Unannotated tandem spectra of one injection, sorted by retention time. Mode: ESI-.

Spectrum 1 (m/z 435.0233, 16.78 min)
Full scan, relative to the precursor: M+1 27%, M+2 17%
{"ions": {"218.1264": 3, "306.9970": 1, "327.0081": 3, "347.0123": 2, "374.9906": 1, "395.0078": 1, "415.0193": 3, "435.0232": 100}}

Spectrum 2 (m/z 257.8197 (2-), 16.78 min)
{"ions": {"219.0052": 3, "219.8454": 46, "221.8424": 100, "257.8195": 2}}

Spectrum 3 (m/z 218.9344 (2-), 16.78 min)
{"ions": {"51.1426": 4, "53.3404": 4, "60.5866": 6, "61.9872": 8, "70.3138": 3, "81.5274": 4, "90.4043": 3, "116.8182": 4, "128.8714": 4, "129.8656": 4, "132.9906": 8, "141.0822": 4, "142.8971": 9, "143.8978": 5, "154.9916": 8, "157.8853": 8, "158.8923": 16, "159.8933": 14, "160.8415": 100, "170.9874": 16, "171.0052": 4, "172.8825": 6, "174.9897": 49, "175.0369": 9, "178.9930": 20, "179.0092": 5, "186.8881": 6, "187.8890": 5, "190.9921": 11, "198.9814": 24, "199.0001": 23, "201.8351": 13, "201.8792": 4, "202.8869": 4}}

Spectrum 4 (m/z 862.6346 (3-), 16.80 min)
{"ions": {"215.9686": 100, "215.9949": 28, "435.0231": 20}}

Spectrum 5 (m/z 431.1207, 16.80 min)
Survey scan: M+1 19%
{"ions": {"57.0083": 3, "60.9430": 3, "98.0921": 2, "125.0968": 2, "143.0491": 3, "171.0562": 3, "173.0580": 39, "199.0164": 3, "199.0374": 57, "215.9268": 4, "215.9606": 13, "215.9942": 6, "231.0100": 5, "231.0752": 100, "350.9893": 4, "370.9929": 4, "390.9947": 7, "411.0056": 12, "425.9759": 2, "431.1143": 15}}

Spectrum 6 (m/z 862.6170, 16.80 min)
{"ions": {"213.0147": 71, "219.0192": 100, "319.3806": 34, "387.0181": 22, "836.7484": 29}}

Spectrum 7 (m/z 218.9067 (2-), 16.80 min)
{"ions": {"53.8340": 6, "59.0267": 7, "60.8530": 12, "63.2813": 7, "63.6506": 7, "93.5307": 7, "119.9172": 8, "127.8697": 9, "129.8664": 10, "132.9902": 13, "142.8976": 10, "154.9925": 7, "158.8929": 22, "159.8936": 14, "160.8418": 100, "170.9876": 30, "174.9900": 78, "175.0387": 9, "178.9926": 29, "184.8766": 10, "190.9924": 13, "198.9831": 37, "198.9975": 39, "201.8351": 15, "208.2808": 9, "215.3254": 83}}

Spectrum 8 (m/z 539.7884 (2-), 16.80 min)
{"ions": {"60.8512": 12, "60.8541": 9, "69.6581": 6, "75.4024": 7, "92.9433": 7, "102.9478": 21, "118.9431": 9, "143.9500": 9, "146.9378": 58, "162.9330": 16, "174.8784": 20, "187.9412": 27, "190.9282": 32, "215.3230": 100, "218.8677": 19, "231.9304": 7, "235.9256": 11, "236.8790": 25, "271.1876": 7, "280.8691": 28, "314.3315": 7, "352.8504": 10, "519.0114": 11, "520.0225": 10}}

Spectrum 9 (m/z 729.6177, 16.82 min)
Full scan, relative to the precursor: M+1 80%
{"ions": {"60.9391": 100, "65.0152": 56, "76.0192": 47, "84.9778": 50, "87.0678": 50, "160.8428": 57}}

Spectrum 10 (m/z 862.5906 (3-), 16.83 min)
{"ions": {"218.9824": 100}}

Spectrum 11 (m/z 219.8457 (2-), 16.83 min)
{"ions": {"60.8496": 1, "125.8724": 1, "129.8661": 2, "143.8985": 1, "158.8851": 1, "159.8943": 2, "160.8416": 22, "184.8765": 2, "187.8893": 1, "201.8347": 3, "201.8797": 1, "202.8864": 2, "215.3499": 5, "219.8455": 100}}

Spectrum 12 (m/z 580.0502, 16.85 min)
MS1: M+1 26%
{"ions": {"72.0903": 1, "144.8275": 1, "162.7965": 1, "367.0358": 10, "385.3983": 1, "452.0348": 1, "491.0444": 2, "511.0470": 1, "559.0363": 2, "560.0476": 2, "580.0501": 100}}

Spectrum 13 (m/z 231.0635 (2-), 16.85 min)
{"ions": {"60.5849": 4, "84.9373": 7, "85.9452": 3, "99.9247": 31, "100.9252": 4, "100.9324": 12, "115.9197": 20, "116.9276": 18, "127.8699": 13, "129.9358": 12, "140.9948": 3, "142.9433": 10, "143.9517": 15, "144.9225": 6, "147.0603": 4, "147.9453": 3, "155.8867": 4, "156.8937": 8, "157.9313": 5, "159.0419": 42, "159.8589": 4, "167.0675": 30, "175.9412": 34, "182.9876": 7, "185.0580": 4, "186.9344": 16, "187.0730": 9, "187.9418": 22, "190.9921": 17, "198.9413": 5, "202.9924": 3, "210.9814": 7, "211.0008": 17, "218.9254": 3, "219.1089": 12, "231.0638": 100}}

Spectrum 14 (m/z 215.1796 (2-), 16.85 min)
{"ions": {"60.5866": 3, "61.9873": 2, "116.9950": 4, "122.8939": 2, "125.8725": 100, "126.8807": 6, "127.8692": 4, "128.9954": 7, "147.3324": 2, "153.1279": 4, "157.8624": 25, "159.0428": 7, "164.9967": 2, "166.9928": 13, "167.0110": 4, "170.8705": 5, "171.1023": 3, "182.8598": 26, "194.9877": 25, "195.0076": 5, "197.1174": 3, "219.1035": 7}}

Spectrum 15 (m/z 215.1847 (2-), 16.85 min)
{"ions": {"56.9059": 3, "60.8092": 4, "60.8123": 6, "78.6049": 2, "88.8885": 3, "96.5558": 3, "116.9950": 6, "125.8726": 100, "126.8801": 5, "128.9951": 6, "148.9994": 2, "150.6434": 3, "153.1283": 5, "157.8626": 26, "159.0429": 7, "166.9922": 17, "167.0063": 3, "170.8710": 3, "171.1025": 3, "175.0018": 3, "182.8586": 24, "194.9881": 26, "195.0070": 4}}

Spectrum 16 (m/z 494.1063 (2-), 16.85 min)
{"ions": {"52.9676": 9, "54.1005": 8, "59.9595": 8, "60.8075": 11, "60.8107": 20, "104.0837": 9, "117.1370": 10, "202.8867": 8, "204.8389": 31, "209.8879": 9, "215.5315": 22, "215.5576": 96, "220.8529": 45, "222.8507": 100, "300.1849": 8, "456.1341": 28, "458.1311": 63, "494.1082": 19}}

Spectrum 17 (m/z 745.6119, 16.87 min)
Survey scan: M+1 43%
{"ions": {"57.5478": 15, "60.6486": 23, "70.1943": 13, "126.8991": 15, "217.4374": 100, "281.2494": 18}}

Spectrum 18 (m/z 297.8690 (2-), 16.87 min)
{"ions": {"60.9468": 3, "125.8727": 3, "134.8945": 2, "210.8926": 2, "219.8454": 48, "228.9036": 5, "242.9194": 4, "246.8694": 19, "260.8851": 24, "261.8928": 100, "297.8698": 4}}

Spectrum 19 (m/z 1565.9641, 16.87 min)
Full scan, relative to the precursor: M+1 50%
{"ions": {"114.2121": 21, "201.1204": 22, "218.1508": 34, "218.1766": 100, "265.0820": 22, "351.9454": 28, "432.9479": 24, "711.1824": 22, "914.1300": 26}}

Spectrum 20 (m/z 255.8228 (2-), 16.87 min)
{"ions": {"216.4248": 3, "217.8499": 2, "219.8455": 100}}

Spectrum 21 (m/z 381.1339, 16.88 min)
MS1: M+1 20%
{"ions": {"96.9590": 7, "116.0086": 2, "154.0527": 12, "160.8416": 3, "160.8897": 3, "208.0753": 12, "240.0649": 11, "280.9857": 3, "300.9884": 4, "312.9921": 3, "340.9797": 16, "360.9934": 4, "381.1343": 100}}

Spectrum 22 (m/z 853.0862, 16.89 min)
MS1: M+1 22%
{"ions": {"209.8664": 15, "213.0146": 22, "226.9889": 14, "286.2109": 17, "650.4393": 18, "728.3651": 17, "853.0828": 100}}

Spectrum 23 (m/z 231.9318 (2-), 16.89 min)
{"ions": {"60.9410": 6, "83.1344": 3, "84.9378": 24, "85.9456": 8, "98.9535": 6, "99.9248": 87, "100.9257": 6, "100.9327": 36, "101.9401": 5, "112.0004": 3, "113.9408": 12, "115.9198": 58, "116.9277": 54, "127.8694": 43, "128.8773": 7, "128.9278": 7, "129.9358": 40, "141.9361": 8, "142.9435": 41, "143.9515": 46, "144.9230": 24, "147.9463": 14, "153.2650": 4, "157.9310": 11, "159.0426": 6, "159.8595": 15, "160.0453": 4, "168.0717": 3, "175.9415": 100, "186.9338": 46, "187.9417": 65, "218.9241": 10}}

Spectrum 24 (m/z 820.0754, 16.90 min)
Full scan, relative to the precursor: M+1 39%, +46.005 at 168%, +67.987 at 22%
{"ions": {"90.8936": 16, "246.0612": 21, "402.8162": 19, "432.8832": 18, "820.0719": 100}}

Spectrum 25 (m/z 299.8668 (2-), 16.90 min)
{"ions": {"60.6504": 3, "68.9946": 7, "99.9251": 2, "112.9848": 19, "115.9202": 3, "127.8692": 2, "187.9417": 4, "210.8932": 3, "217.3749": 2, "217.4013": 9, "219.8457": 20, "221.8424": 42, "228.9037": 5, "230.8997": 2, "242.9189": 4, "244.9161": 2, "246.8694": 9, "248.8661": 20, "260.8855": 11, "261.8929": 45, "262.8818": 24, "263.8899": 100, "279.9909": 2, "299.8675": 4}}

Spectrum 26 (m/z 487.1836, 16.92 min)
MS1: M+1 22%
{"ions": {"60.9424": 3, "60.9452": 5, "73.0397": 80, "85.0398": 10, "115.0000": 3, "173.0582": 9, "187.9426": 4, "215.0371": 11, "215.0637": 37, "232.1729": 3, "259.1067": 100, "301.1180": 4, "421.2009": 3, "426.9854": 4, "447.0047": 3, "487.1841": 55}}

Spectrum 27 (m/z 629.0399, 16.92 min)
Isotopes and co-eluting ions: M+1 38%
{"ions": {"62.0209": 2, "219.0826": 2, "219.1082": 5, "235.1005": 2, "416.0312": 2, "560.0461": 2, "609.0297": 4, "629.0392": 100}}

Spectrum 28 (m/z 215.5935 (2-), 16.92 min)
{"ions": {"122.8934": 3, "125.8725": 100, "126.8805": 8, "127.8696": 3, "128.9952": 3, "153.1285": 3, "157.8625": 27, "159.0422": 3, "166.9920": 7, "170.8704": 4, "182.8582": 6, "194.9874": 10, "195.0062": 3, "219.1134": 3}}

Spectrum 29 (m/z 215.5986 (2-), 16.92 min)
{"ions": {"57.4923": 2, "60.9377": 2, "99.9247": 3, "125.8724": 100, "126.8807": 7, "128.9957": 4, "153.1282": 2, "157.8627": 27, "159.0417": 3, "166.9925": 6, "170.8702": 5, "182.8593": 6, "194.9875": 14, "195.0055": 3, "219.0768": 2, "219.1082": 4}}

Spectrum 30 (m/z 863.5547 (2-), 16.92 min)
{"ions": {"60.9375": 64, "83.1964": 33, "84.1162": 31, "90.2531": 31, "95.8507": 35, "102.6023": 29, "213.0143": 100, "224.7359": 34, "277.9568": 37, "301.7071": 92, "435.0199": 42, "602.2042": 33, "701.4828": 62}}

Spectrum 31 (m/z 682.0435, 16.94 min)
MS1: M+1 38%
{"ions": {"60.9390": 5, "60.9421": 4, "74.0175": 2, "92.9948": 4, "100.0911": 2, "143.0107": 13, "213.0141": 22, "229.0104": 5, "239.0119": 4, "276.0124": 3, "387.0291": 3, "425.0216": 3, "453.0337": 100, "519.2819": 3, "650.0530": 11, "682.0425": 64}}

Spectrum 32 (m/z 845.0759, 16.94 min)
{"ions": {"63.9424": 36, "510.9964": 35, "760.1834": 42, "845.0743": 100}}

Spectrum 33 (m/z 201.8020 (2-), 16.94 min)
{"ions": {"141.8675": 3, "158.8927": 2, "159.8933": 42, "164.8357": 100, "166.8327": 30, "201.8019": 84, "215.2881": 3, "219.8454": 2}}

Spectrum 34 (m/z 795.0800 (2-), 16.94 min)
{"ions": {"59.0778": 20, "60.9369": 66, "89.1132": 22, "177.4930": 23, "702.4044": 27, "702.5314": 43, "795.0786": 100}}

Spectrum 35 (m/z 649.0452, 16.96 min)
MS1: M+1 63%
{"ions": {"98.9700": 1, "111.9943": 1, "213.0146": 3, "219.0043": 5, "254.0047": 1, "347.0127": 3, "367.0196": 3, "387.0280": 1, "434.0246": 1, "435.0226": 21, "521.0215": 1, "580.0487": 3, "629.0417": 3, "649.0460": 100}}

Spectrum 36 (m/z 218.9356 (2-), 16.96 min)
{"ions": {"60.9412": 8, "61.9874": 7, "84.6648": 5, "86.3416": 4, "92.2779": 5, "99.4793": 5, "128.8446": 5, "128.8703": 5, "129.8667": 5, "130.9932": 5, "132.9898": 13, "142.8973": 11, "143.8981": 5, "154.9920": 5, "157.8849": 11, "158.8927": 16, "159.8937": 10, "160.8416": 100, "170.9873": 19, "171.0039": 5, "172.8839": 5, "174.9897": 43, "175.0370": 6, "178.9917": 21, "179.0102": 6, "184.8775": 5, "186.8885": 7, "187.8884": 8, "190.9922": 14, "198.9808": 28, "198.9994": 22, "201.8346": 16, "201.8791": 6, "229.3173": 6, "231.6790": 5}}

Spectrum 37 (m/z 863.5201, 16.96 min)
{"ions": {"136.8983": 28, "213.0140": 64, "218.9250": 100, "387.0259": 28, "435.0233": 43}}

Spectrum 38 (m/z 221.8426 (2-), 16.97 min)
{"ions": {"60.6454": 1, "99.9246": 1, "115.9191": 1, "118.8988": 1, "121.0282": 2, "127.8691": 1, "145.8986": 1, "147.9020": 1, "154.9918": 1, "161.8937": 2, "162.8386": 32, "162.8926": 1, "176.8366": 5, "176.9044": 1, "177.9124": 1, "202.8858": 1, "203.8320": 2, "204.8837": 1, "217.5036": 4, "221.8425": 100}}

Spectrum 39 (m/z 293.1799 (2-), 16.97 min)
{"ions": {"60.6442": 1, "92.9948": 1, "96.9591": 48, "164.8358": 1, "169.0101": 1, "171.5450": 1, "217.4954": 6, "233.0037": 2, "242.9855": 1, "244.9830": 2, "249.1485": 1, "250.9432": 2, "252.9875": 5, "272.9986": 4, "293.1797": 100}}

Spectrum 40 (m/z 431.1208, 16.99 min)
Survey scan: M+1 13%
{"ions": {"57.0084": 3, "68.9346": 2, "115.0540": 3, "125.0962": 4, "143.0499": 5, "162.8393": 3, "171.0557": 8, "173.0579": 41, "187.0962": 3, "199.0374": 69, "211.0694": 3, "231.0118": 6, "231.0751": 100, "231.1011": 6, "340.9832": 3, "350.9909": 3, "370.9921": 5, "390.9908": 5, "411.0010": 11}}

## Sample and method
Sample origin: Danio rerio
Acquired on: Thermo Q Exactive HF-X Orbitrap
Study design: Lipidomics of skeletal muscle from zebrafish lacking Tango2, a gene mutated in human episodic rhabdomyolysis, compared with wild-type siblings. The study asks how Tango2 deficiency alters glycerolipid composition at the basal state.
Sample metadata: time: 4 weeks; method: reversed phase C18, positive/negative switching, lipidomics; genotype: wild type; material: muscle; chromatography: Reversed phase; ACQUITY UPLC BEH C18 (100 x 2.1mm,1.7um)
Dataset: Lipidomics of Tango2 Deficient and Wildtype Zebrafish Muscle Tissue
